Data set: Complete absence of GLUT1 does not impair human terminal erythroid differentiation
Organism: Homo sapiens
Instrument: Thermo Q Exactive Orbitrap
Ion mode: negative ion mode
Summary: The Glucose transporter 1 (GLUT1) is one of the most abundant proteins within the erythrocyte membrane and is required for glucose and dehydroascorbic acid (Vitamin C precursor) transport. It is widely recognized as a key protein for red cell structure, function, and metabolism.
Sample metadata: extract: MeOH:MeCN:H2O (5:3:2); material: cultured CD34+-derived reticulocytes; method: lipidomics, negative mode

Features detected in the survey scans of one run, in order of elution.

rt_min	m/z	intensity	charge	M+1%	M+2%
2.59	173.0446	1.8e4	-	-	-
2.59	156.1019	1.7e4	-	-	-
2.60	371.0659	1.3e5	-	-	-
2.60	437.3273	8.8e4	-	-	-
2.60	437.2675	7.8e4	-	-	-
2.60	301.2173	6.6e4	-	-	-
2.60	667.3572	5.2e4	-	-	-
2.60	632.3940	3.3e4	-	-	-
2.60	906.5715	2.8e4	-	-	-
2.60	228.1238	2.7e4	-	-	-
2.60	241.1081	2.5e4	-	-	-
2.60	285.2073	2.2e4	-	-	-
2.62	159.9746	1.6e5	-	-	-
2.62	329.2487	1.4e5	-	-	-
2.62	716.4016	1.3e5	1	55	-
2.62	485.3478	7.1e4	-	-	-
2.62	750.4057	4.2e4	-	-	-
2.62	138.0184	3.1e4	-	-	-
2.62	482.2548	3.0e4	-	-	-
2.62	596.3565	2.9e4	-	-	-
2.62	221.0815	2.2e4	-	-	-
2.62	150.0549	2.2e4	-	-	-
2.62	214.1443	2.1e4	-	-	-
2.62	201.1490	1.5e4	-	-	-
2.64	578.3458	1.8e5	-	-	-
2.64	433.3173	1.2e5	-	-	-
2.64	608.3942	1.0e5	1	42	-
2.64	864.5598	4.4e4	1	45	-
2.64	754.4893	4.3e4	-	-	-
2.64	687.4100	2.4e4	-	-	-
2.64	688.4141	2.3e4	-	-	-
2.64	227.1075	2.3e4	-	-	-
2.65	481.3324	1.4e5	1	33	-
2.65	638.4037	3.2e4	-	-	-
2.65	604.3620	2.8e4	-	-	-
2.65	724.4780	2.6e4	-	-	-
2.65	250.1446	1.4e5	-	-	-
2.65	225.1490	5.0e4	-	-	-
2.65	219.9772	1.7e4	-	-	-
2.66	768.5039	1.3e5	1	51	-
2.66	667.4217	3.1e4	-	-	-
2.67	850.5803	7.3e4	-	-	-
2.67	880.5924	5.7e4	1	64	-
2.67	215.1649	2.4e4	-	-	-
2.67	131.0335	2.3e4	-	-	-
2.67	224.0316	2.3e4	-	-	-
2.68	846.5504	1.2e5	1	32	-
2.68	224.0272	1.1e5	-	-	-
2.68	409.3441	9.6e4	-	-	-
2.68	200.8583	8.8e4	-	-	-
2.68	499.3641	7.4e4	-	-	-
2.68	606.3776	5.5e4	-	-	-
2.68	356.2889	5.3e4	-	-	-
2.68	469.3648	4.7e4	-	-	-
2.68	353.3061	4.4e4	-	-	-
2.68	207.1386	4.1e4	-	-	-
2.68	246.8953	3.9e4	-	-	-
2.68	148.0757	3.7e4	-	-	-
2.68	145.0859	2.8e4	-	-	-
2.68	197.8515	2.7e4	-	-	-
2.68	223.0196	2.6e4	-	-	-
2.68	288.1820	2.3e4	-	-	-
2.68	194.8526	2.2e4	-	-	-
2.68	381.2612	2.2e4	-	-	-
2.68	260.1651	2.1e4	-	-	-
2.68	413.2221	1.8e5	-	-	-
2.68	353.2100	1.7e5	-	-	-
2.68	166.0864	1.7e5	-	-	-
2.68	323.2206	1.6e5	-	-	-
2.68	361.2473	1.3e5	-	-	-
2.68	397.2442	1.1e5	-	-	-
2.68	419.2390	1.1e5	-	-	-
2.68	433.1889	9.6e4	-	-	-
2.68	266.9285	9.6e4	-	-	-
2.68	697.4318	9.1e4	-	-	-
2.68	407.3276	8.5e4	-	-	-
2.68	412.3430	8.3e4	-	-	-
2.68	355.1581	7.8e4	-	-	-
2.68	566.3826	7.7e4	-	-	-
2.68	313.1921	7.1e4	-	-	-
2.68	269.1508	6.9e4	-	-	-
2.68	669.4583	6.8e4	1	46	-
2.68	351.2202	6.3e4	-	-	-
2.68	173.8815	6.2e4	-	-	-
2.68	286.1661	5.9e4	-	-	-
2.68	160.9728	5.7e4	-	-	-
2.68	858.5131	4.6e4	-	-	-
2.68	241.1442	3.8e4	-	-	-
2.68	787.5166	3.8e4	-	-	-
2.68	472.3392	3.7e4	-	-	-
2.68	180.1021	3.6e4	-	-	-
2.68	425.1856	3.3e4	-	-	-
2.68	186.1128	3.3e4	-	-	-
2.68	722.4620	3.2e4	-	-	-
2.68	170.0814	3.0e4	-	-	-
2.68	171.1129	2.9e4	-	-	-
2.68	229.1085	2.9e4	-	-	-
2.68	888.5603	2.8e4	-	-	-
2.68	174.1127	2.7e4	-	-	-
2.68	248.1404	2.7e4	-	-	-
2.68	1158.1691	2.7e4	-	-	-
2.68	222.1246	2.6e4	-	-	-
2.68	224.1290	2.6e4	-	-	-
2.68	192.1136	2.5e4	-	-	-
2.68	594.1233	2.4e4	-	-	-
2.68	185.9105	2.4e4	-	-	-
2.68	745.1393	2.1e4	-	-	-
2.68	125.8911	1.8e4	-	-	-
2.70	666.4353	6.7e4	-	-	-
2.70	775.5607	5.0e4	-	-	-
2.70	170.8323	4.8e4	-	-	-
2.70	258.9004	4.3e4	-	-	-
2.70	411.3481	3.8e4	-	-	-
2.70	141.0658	3.6e4	-	-	-
2.70	239.1288	3.4e4	-	-	-
2.70	169.1224	2.7e4	-	-	-
2.70	437.2085	2.5e4	-	-	-
2.70	160.9784	2.3e4	-	-	-
2.70	193.0975	2.2e4	-	-	-
2.70	244.1553	2.2e4	-	-	-
2.70	165.1024	1.9e4	-	-	-
2.70	245.1391	1.8e4	-	-	-
2.70	153.8675	1.7e4	-	-	-
2.70	201.8585	1.5e4	-	-	-
2.71	491.3181	5.8e4	-	-	-
2.71	493.3532	4.2e4	-	-	-
2.71	313.2388	1.8e4	-	-	-
2.72	736.4775	1.2e5	1	41	-
2.72	761.5448	5.4e4	-	-	-
2.72	773.5449	3.7e4	-	-	-
2.72	622.4093	3.4e4	-	-	-
2.73	464.3146	1.6e5	-	-	-
2.73	709.4324	5.9e4	1	52	-
2.73	446.3237	3.9e4	-	-	-
2.73	750.4935	3.9e4	-	-	-
2.73	194.9053	1.9e4	-	-	-
2.73	182.9207	1.5e4	-	-	-
2.73	466.3300	8.6e4	1	28	-
2.73	299.0264	7.8e4	-	-	-
2.73	605.4063	5.3e4	1	43	-
2.73	435.3484	3.4e4	-	-	-
2.73	467.3739	1.9e4	-	-	-
2.73	675.1871	1.6e4	-	-	-
2.74	363.2519	1.8e5	1	23	-
2.74	936.6190	1.3e5	1	61	-
2.74	495.3693	6.3e4	-	-	-
2.74	505.3362	5.6e4	-	-	-
2.74	205.6354	5.4e4	-	-	-
2.74	890.5765	4.9e4	1	52	-
2.74	872.5664	4.4e4	-	-	-
2.74	417.3380	2.2e4	-	-	-
2.74	978.6291	2.0e4	-	-	-
2.74	152.9103	1.7e4	-	-	-
2.75	477.3582	9.6e4	1	31	-
2.75	282.2450	5.5e4	-	-	-
2.75	431.3161	3.4e4	-	-	-
2.75	145.0495	2.9e4	-	-	-
2.75	316.9790	1.8e4	-	-	-
2.75	198.0767	1.5e4	-	-	-
2.76	774.4441	1.1e5	1	48	-
2.76	479.3203	8.7e4	-	-	-
2.76	455.2657	7.7e4	-	-	-
2.76	880.5926	5.9e4	1	53	-
2.76	199.1153	3.8e4	-	-	-
2.76	311.2954	3.0e4	-	-	-
2.76	950.5975	2.9e4	-	-	-
2.76	433.3324	2.8e4	-	-	-
2.76	489.2685	2.8e4	-	-	-
2.76	932.5876	2.7e4	-	-	-
2.76	270.2158	2.1e4	-	-	-
2.76	483.3809	1.9e4	-	-	-
2.76	214.1444	1.5e4	-	-	-
2.76	637.4111	1.5e5	1	49	-
2.76	652.2473	1.1e5	1	41	19
2.76	460.3395	6.9e4	-	-	-
2.76	934.6033	6.3e4	1	51	-
2.76	634.4094	5.2e4	-	-	-
2.76	572.2425	4.5e4	-	-	-
2.76	399.3229	4.4e4	-	-	-
2.76	523.3430	4.1e4	-	-	-
2.76	770.3982	3.8e4	-	-	-
2.76	437.2548	3.8e4	-	-	-
2.76	590.3833	3.6e4	-	-	-
2.76	507.2786	3.0e4	-	-	-
2.76	367.3216	2.5e4	-	-	-
2.76	749.2343	2.4e4	-	-	-
2.76	820.5679	2.3e4	-	-	-
2.76	179.0818	2.2e4	-	-	-
2.76	673.2836	1.9e4	-	-	-
2.76	206.1626	1.8e4	-	-	-
2.77	818.5559	4.3e4	1	57	-
2.77	513.3004	3.1e4	-	-	-
2.77	897.5806	2.9e4	1	77	-
2.77	849.5180	2.7e4	1	87	-
2.77	549.4161	2.6e4	-	-	-
2.77	976.6126	2.4e4	-	-	-
2.77	830.5561	2.3e4	-	-	-
2.77	960.6185	2.2e4	-	-	-
2.77	930.5712	2.0e4	-	-	-
2.77	285.2072	1.8e4	-	-	-
